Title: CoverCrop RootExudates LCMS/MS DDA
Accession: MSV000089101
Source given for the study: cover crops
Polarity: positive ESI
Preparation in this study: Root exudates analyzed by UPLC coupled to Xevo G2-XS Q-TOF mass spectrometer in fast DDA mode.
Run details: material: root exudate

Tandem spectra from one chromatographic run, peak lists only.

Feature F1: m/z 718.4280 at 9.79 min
Product m/z,Intensity
718.4376,999
89.0621,14
481.2546,10
415.2498,8
117.0955,7
640.1794,7
427.2210,7
702.3151,6
526.7585,6
177.1160,5
672.6614,5

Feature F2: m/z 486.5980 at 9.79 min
Product m/z,Intensity
426.7288,999
365.1461,508
124.0818,482
121.0656,455
236.0639,419
365.2900,330
172.0504,258
464.7371,250
309.0753,241
248.1292,232
398.2309,223
401.2269,223
221.1578,214
447.2835,214

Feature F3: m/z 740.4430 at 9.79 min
Product m/z,Intensity
740.4509,999
443.2649,23
472.3367,13
491.9595,12
440.1537,10
628.8438,8
221.1429,8
627.8130,7
529.3132,7
561.0732,7
724.7650,6
727.4460,6
348.1958,6
463.2998,6

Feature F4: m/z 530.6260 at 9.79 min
Product m/z,Intensity
501.2924,999
445.1828,978
112.1120,976
364.1628,928
354.1782,904
514.3036,881
377.1971,809
80.9524,785
340.1452,785
228.0887,714
302.0073,714
161.0572,595
291.1608,595
389.1151,595

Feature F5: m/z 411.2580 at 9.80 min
Product m/z,Intensity
251.1806,999
252.1820,118
371.1659,101
147.1201,93
121.1030,85
197.1317,76
155.0831,68
371.1500,53
195.1228,45
289.1134,39
99.0615,38
143.0914,37
211.1504,37
125.0975,35

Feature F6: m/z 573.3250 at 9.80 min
Product m/z,Intensity
251.1751,999
393.2802,941
251.1868,754
411.2911,321
335.2460,294
252.1915,280
252.1793,156
411.2776,147
394.2832,144
411.3058,134
336.2431,124
223.0417,102
412.2964,102
394.2716,98

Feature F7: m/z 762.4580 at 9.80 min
Product m/z,Intensity
762.4565,999
262.8531,75
682.8031,55
569.0483,48
133.0885,41
89.0598,40
357.1183,36
669.1229,32
670.0845,32
696.3112,32
109.0666,31
633.1378,31
652.1005,31
433.6911,29

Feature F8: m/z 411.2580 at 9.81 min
Product m/z,Intensity
251.1793,999
252.1850,213
371.1642,193
159.1153,82
371.1796,81
109.1100,78
147.1192,77
197.1354,76
310.3556,76
251.2018,55
153.0770,51
211.1500,49
133.1011,47
311.3006,42

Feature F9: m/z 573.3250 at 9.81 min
Product m/z,Intensity
251.1856,999
251.1771,472
411.2875,471
335.2544,299
393.2871,268
393.3029,230
335.2321,180
393.2696,170
556.3237,165
212.1579,154
325.1436,140
573.3235,139
518.2598,123
275.1128,107

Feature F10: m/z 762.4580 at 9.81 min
Product m/z,Intensity
762.4683,999
719.1042,73
96.0429,71
359.1991,65
337.2349,58
353.1670,58
376.8619,56
588.2373,54
324.3309,50
743.3941,50
613.8477,48
427.3085,46
243.2380,44
330.2529,42

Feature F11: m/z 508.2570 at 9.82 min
Product m/z,Intensity
467.1075,999
468.1136,222
177.1164,115
221.1435,98
426.1414,68
95.0575,64
478.2689,55
341.2482,49
385.8134,49
276.1098,47
345.2105,47
370.1564,47
158.9100,45
225.1776,45

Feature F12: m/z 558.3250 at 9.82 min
Product m/z,Intensity
389.2181,999
122.0692,483
154.1280,419
164.0777,419
312.8723,354
289.1760,344
333.1845,333
498.3135,333
399.1034,322
467.0338,311
500.2927,311
191.9342,301
221.1462,301
540.2920,279
